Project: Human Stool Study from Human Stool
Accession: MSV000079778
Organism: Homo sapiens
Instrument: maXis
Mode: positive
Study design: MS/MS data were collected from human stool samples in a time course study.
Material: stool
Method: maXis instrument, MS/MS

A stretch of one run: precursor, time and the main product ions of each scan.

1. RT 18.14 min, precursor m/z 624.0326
624.042,21|622.030,999|558.015,60|540.004,160|477.989,92|475.993,32|457.982,27|455.986,46|415.972,28|413.976,51|393.971,50|351.958,30|333.950,28|331.955,21|269.937,22

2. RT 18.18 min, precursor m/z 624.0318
624.035,50|622.028,999|558.018,45|540.006,130|477.987,63|475.995,32|455.987,32|415.973,31|413.977,22|393.969,39|351.955,21|331.954,20|289.940,21

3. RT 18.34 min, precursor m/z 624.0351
624.032,27|622.029,999|558.016,50|541.010,30|540.007,152|477.989,71|475.995,45|455.987,34|415.972,29|413.973,25|393.971,23

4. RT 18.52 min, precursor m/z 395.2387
395.244,777|379.312,637|349.230,999|348.189,284|329.180,332|322.249,476|215.044,327|210.089,297|189.003,545|188.236,288|187.026,397|185.014,820|179.033,292|174.989,471|173.012,314|170.993,353|167.035,410|166.988,284|163.019,284|158.994,353|152.976,301|149.021,279|145.015,310|143.003,362|141.002,497|116.987,288|116.972,545|114.970,284

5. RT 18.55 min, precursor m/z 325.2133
325.212,999|323.211,98|300.863,92|285.293,104|285.181,92|283.184,89|280.052,101|279.002,89|271.198,92|258.886,87|247.250,92|230.053,101|218.896,121|205.052,107|201.120,87|190.998,160|186.226,100|173.007,94|171.003,121|167.041,94|158.163,86|157.107,110|153.134,95|152.964,85|149.136,87|139.967,101|133.100,87|103.076,104

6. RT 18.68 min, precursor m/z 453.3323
453.335,188|413.269,80|365.299,81|341.235,91|341.154,79|328.097,90|327.076,74|319.208,75|313.100,74|285.225,86|268.974,95|268.824,79|247.034,74|227.189,75|217.867,86|212.963,76|207.035,75|205.120,79|205.049,83|195.063,76|194.969,74|188.073,79|187.036,999|181.092,103|181.055,75|157.082,88|109.103,78|98.973,118

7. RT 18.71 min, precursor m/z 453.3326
453.334,297|440.257,80|392.098,76|391.303,64|381.112,67|355.792,62|355.241,67|290.191,82|256.964,66|250.926,71|249.191,68|249.006,78|205.057,94|192.868,79|188.039,177|187.114,69|187.037,999|185.046,64|185.008,62|173.080,61|156.100,68|148.053,75|141.995,73|135.116,75|133.130,65|126.003,70|121.066,75|105.033,76

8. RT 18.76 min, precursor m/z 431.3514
431.346,187|429.317,200|413.280,124|357.196,113|328.079,111|305.236,109|293.022,109|273.153,119|208.933,111|201.127,160|193.092,182|189.089,185|185.097,116|177.088,111|175.010,143|167.070,999|165.088,166|165.051,264|163.794,133|160.005,108|151.075,195|137.100,140|137.059,108|133.070,116|131.083,108|127.088,118|118.982,118|109.104,121

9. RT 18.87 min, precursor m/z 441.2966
441.294,999|439.513,821|423.331,324|378.218,345|362.323,303|359.246,324|329.951,356|325.026,345|316.152,356|298.121,319|267.967,303|235.113,335|214.029,345|213.108,387|208.043,392|202.934,350|199.069,805|192.002,382|171.880,361|167.087,340|160.199,377|158.050,309|150.023,361|148.075,314|136.074,340|126.099,330|110.950,366|105.039,340

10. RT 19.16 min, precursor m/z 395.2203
331.177,328|313.166,366|217.037,184|209.087,237|203.022,198|199.025,369|199.000,217|195.069,323|191.002,187|189.006,999|187.025,304|185.012,386|184.986,369|181.052,192|177.004,322|176.985,353|174.991,954|173.011,636|170.994,636|167.037,288|158.994,580|157.014,312|156.979,246|155.035,187|145.015,330|143.000,247|139.999,231|131.000,190

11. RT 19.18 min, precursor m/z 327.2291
327.228,999|261.897,126|253.905,117|245.879,150|243.881,213|240.875,87|238.881,125|235.895,163|233.935,95|233.901,215|232.861,153|228.892,160|222.864,165|220.869,92|215.888,220|212.878,146|210.887,191|192.872,195|182.934,87|179.986,94|174.992,87|171.979,117|171.114,92|135.116,100|131.110,91|117.960,106|116.985,99|115.965,87

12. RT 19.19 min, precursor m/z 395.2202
349.191,289|331.176,426|313.167,575|213.042,238|209.085,252|203.021,238|201.024,245|199.027,407|199.002,360|191.001,216|189.005,726|187.025,299|185.009,398|184.986,326|177.009,315|176.986,310|174.991,999|173.011,619|170.995,723|167.038,379|160.990,220|158.995,802|157.015,244|156.980,300|153.021,223|145.016,218|142.999,214|131.000,342

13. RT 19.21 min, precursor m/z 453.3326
408.220,58|390.214,67|386.681,61|370.255,49|370.217,48|351.188,46|319.204,53|313.167,70|293.053,49|282.823,52|271.149,52|260.109,55|243.879,71|191.064,59|189.009,136|188.039,98|187.037,999|185.010,50|184.983,53|177.001,89|175.150,64|167.108,46|162.991,47|153.028,49|127.882,49|121.013,49|102.983,45|100.978,73

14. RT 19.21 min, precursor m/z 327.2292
327.229,999|281.057,135|263.888,244|251.907,179|245.877,324|243.885,284|240.872,174|238.876,500|233.900,278|230.891,156|230.867,141|228.893,219|222.862,219|220.867,259|217.905,200|215.890,242|212.882,185|210.886,214|203.869,130|192.872,175|177.163,135|165.113,187|157.990,189|133.098,145|123.121,141|117.958,217|115.964,231|98.964,334

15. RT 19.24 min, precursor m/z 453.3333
453.327,181|429.253,108|413.262,122|407.105,98|401.840,86|375.313,89|372.210,89|370.676,109|346.810,109|331.185,96|290.713,86|232.826,101|216.110,115|209.027,95|206.846,86|203.023,165|195.169,112|194.118,92|191.019,96|190.998,101|189.005,190|188.041,159|187.037,999|172.130,93|171.041,87|167.036,93|155.036,93|146.009,92

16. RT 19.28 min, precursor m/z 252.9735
231.960,107|225.898,100|218.117,92|214.870,100|211.142,93|211.105,97|207.887,137|202.043,107|200.878,116|168.999,104|168.857,107|161.104,92|156.985,92|155.002,99|148.993,145|144.058,99|143.006,93|136.038,97|133.975,197|125.956,95|124.961,93|118.980,92|117.962,322|115.965,999|114.151,121|98.963,97|97.951,99|92.903,121

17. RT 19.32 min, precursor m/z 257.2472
253.955,127|235.893,136|233.898,478|230.881,272|228.895,513|223.938,127|221.898,128|215.890,222|214.905,130|213.877,104|212.880,158|210.885,447|204.866,158|203.885,125|202.870,174|197.869,160|194.870,198|193.875,165|192.875,356|192.005,103|185.879,100|176.877,201|174.869,104|131.003,97|121.099,104|117.958,365|115.964,999|114.958,155

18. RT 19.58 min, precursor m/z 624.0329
622.028,999|558.015,55|541.007,21|540.005,131|477.989,60|475.992,42|455.988,20|413.976,26|393.971,35|351.959,22

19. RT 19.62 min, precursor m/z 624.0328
624.034,28|622.028,999|558.016,55|540.006,145|477.987,63|475.991,60|455.984,60|415.974,30|413.976,33|393.970,38|373.962,20|331.951,27

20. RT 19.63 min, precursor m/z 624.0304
624.032,23|622.029,999|558.017,51|541.008,27|540.006,141|477.988,48|475.991,48|455.988,43|415.973,29|413.978,28|393.967,41|351.958,25|331.952,36

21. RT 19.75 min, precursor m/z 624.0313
624.032,33|622.029,999|558.016,47|541.007,24|540.004,159|478.986,24|477.990,72|475.992,39|457.983,23|455.983,46|413.977,35|393.972,49

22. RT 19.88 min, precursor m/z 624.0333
624.031,29|622.030,999|558.017,53|540.006,116|477.989,64|475.994,22|455.985,33|393.970,27

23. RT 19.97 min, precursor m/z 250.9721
244.914,56|238.892,59|237.986,64|201.944,56|200.039,59|198.014,72|196.050,60|171.903,62|164.997,73|162.877,68|154.991,59|152.944,67|151.981,157|150.938,62|149.948,66|148.971,56|139.966,74|138.057,60|134.973,130|133.971,293|131.978,186|125.961,65|118.995,57|116.965,64|115.961,999|113.963,120|99.986,65|53.013,73

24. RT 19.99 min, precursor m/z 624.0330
624.035,24|622.028,999|558.016,52|540.006,123|477.988,72|475.992,31|455.989,29|413.976,24|393.969,32

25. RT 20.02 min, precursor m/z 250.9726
236.113,46|224.024,47|211.153,47|207.937,61|198.927,46|185.925,76|177.912,56|168.950,46|167.938,52|167.897,54|165.984,48|156.990,44|154.974,56|152.996,49|151.980,47|151.008,52|150.938,51|141.025,58|138.984,61|133.970,336|117.960,121|116.963,82|116.001,53|115.960,999|113.964,265|101.080,44|97.992,44|79.905,60
